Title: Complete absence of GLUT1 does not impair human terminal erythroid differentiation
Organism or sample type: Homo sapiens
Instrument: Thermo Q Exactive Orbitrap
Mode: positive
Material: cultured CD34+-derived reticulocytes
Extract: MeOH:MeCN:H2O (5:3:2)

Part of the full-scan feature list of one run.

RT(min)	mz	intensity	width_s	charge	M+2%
4.16	87.5050	6.2e4	17	-	-
4.16	135.9272	2.8e4	4	-	-
4.17	173.9846	3.5e4	20	-	-
4.17	526.9528	2.9e4	13	-	-
4.17	156.9658	1.7e5	27	-	-
4.17	136.0617	1.3e5	23	-	-
4.17	261.4904	4.4e4	8	-	-
4.17	113.0963	1.7e4	3	-	-
4.18	236.9382	9.6e4	22	-	-
4.18	121.9717	9.2e4	23	-	-
4.18	112.5200	4.9e4	3	-	-
4.18	217.9562	2.6e4	9	-	-
4.18	138.9719	2.1e4	10	-	-
4.18	184.9888	1.8e4	4	-	-
4.18	208.9435	5.5e4	32	-	-
4.18	141.9352	2.5e4	5	-	-
4.18	276.1095	2.3e4	3	-	-
4.19	159.9617	6.8e4	20	-	-
4.19	281.8750	2.9e4	5	-	-
4.19	191.9343	2.0e4	3	-	-
4.19	197.9922	1.8e4	3	-	-
4.20	145.9295	9.8e4	23	-	-
4.20	87.5062	8.7e4	5	-	-
4.20	100.9574	4.0e4	4	-	-
4.20	131.9507	3.6e4	24	-	-
4.20	285.9167	2.7e4	27	-	-
4.20	156.9823	2.5e4	20	-	-
4.20	254.0833	2.2e4	15	-	-
4.20	201.0080	1.9e4	5	-	-
4.20	151.0965	1.4e4	3	-	-
4.22	195.9119	2.2e4	20	-	-
4.22	201.9719	1.8e4	14	-	-
4.23	281.9456	2.0e4	4	-	-
4.23	121.9568	1.5e4	2	-	-
4.23	160.9693	2.4e4	21	-	-
4.24	211.9402	3.3e4	20	-	-
4.24	97.0100	2.1e4	21	-	-
4.24	169.1221	1.3e4	3	-	-
4.25	148.0183	1.8e4	8	-	-
4.25	185.1535	1.3e4	3	-	-
4.26	108.5179	2.6e4	17	-	-
4.26	151.0240	1.5e4	3	-	-
4.27	78.9997	1.4e5	3	-	-
4.27	132.9583	2.0e4	22	-	-
4.27	156.9746	1.7e4	29	-	-
4.27	667.1745	1.5e4	4	-	-
4.28	149.0596	1.5e4	4	-	-
4.29	170.9729	1.9e4	6	-	-
4.29	238.9273	1.7e4	14	-	-
4.29	295.8963	1.6e4	8	-	-
4.29	88.9327	1.6e4	28	-	-
4.29	202.1799	1.4e4	3	-	-
4.29	684.2011	1.3e4	4	-	-
4.29	177.9557	2.7e4	33	-	-
4.29	116.9764	1.6e4	29	-	-
4.29	83.0394	1.5e4	2	-	-
4.31	215.9114	1.5e4	34	-	-
4.31	135.9273	1.3e4	4	-	-
4.31	275.8884	1.7e4	9	-	-
4.32	143.9806	1.5e4	3	-	-
4.32	71.9302	1.2e4	3	-	-
4.33	87.5062	6.8e4	7	-	-
4.33	149.9527	1.3e4	13	-	-
4.33	127.0867	1.2e4	2	-	-
4.33	108.9141	1.4e4	4	-	-
4.34	261.4905	1.4e4	3	-	-
4.35	88.5038	1.8e4	20	-	-
4.35	201.0080	1.2e4	8	-	-
4.37	67.0551	1.2e4	3	-	-
4.37	185.9887	1.1e4	3	-	-
4.38	217.9562	1.8e4	3	-	-
4.38	274.0937	1.3e4	7	-	-
4.38	183.1015	1.3e4	3	-	-
4.38	140.9853	1.3e4	8	-	-
4.38	131.9695	1.6e4	22	-	-
4.38	85.0893	1.4e4	4	-	-
4.38	759.2209	1.2e4	5	-	-
4.38	166.9429	1.1e4	8	-	-
4.38	311.4526	1.1e4	3	-	-
4.40	129.9585	1.3e4	25	-	-
4.41	192.9793	1.3e4	26	-	-
4.41	110.0716	1.1e4	9	-	-
4.41	70.5150	1.3e4	3	-	-
4.43	97.0766	1.1e4	8	-	-
4.44	96.0561	1.1e4	4	-	-
4.44	93.0372	1.0e4	3	-	-
4.44	103.0870	1.2e4	8	-	-
4.46	124.9776	1.0e4	3	-	-
4.46	151.9406	9.5e3	3	-	-
4.47	629.1938	1.3e4	7	-	-
4.47	593.1569	1.1e4	3	-	-
4.47	195.1225	1.1e4	4	-	-
4.47	238.1295	9.8e3	6	-	-
4.47	141.9353	1.2e4	15	-	-
4.48	87.5063	4.3e4	4	-	-
4.50	275.8884	1.2e4	6	-	-
4.50	164.9947	1.2e4	3	-	-
4.51	289.2008	1.1e4	20	-	-
4.53	119.9753	9.1e3	2	-	-
4.54	121.0286	9.9e3	4	-	-
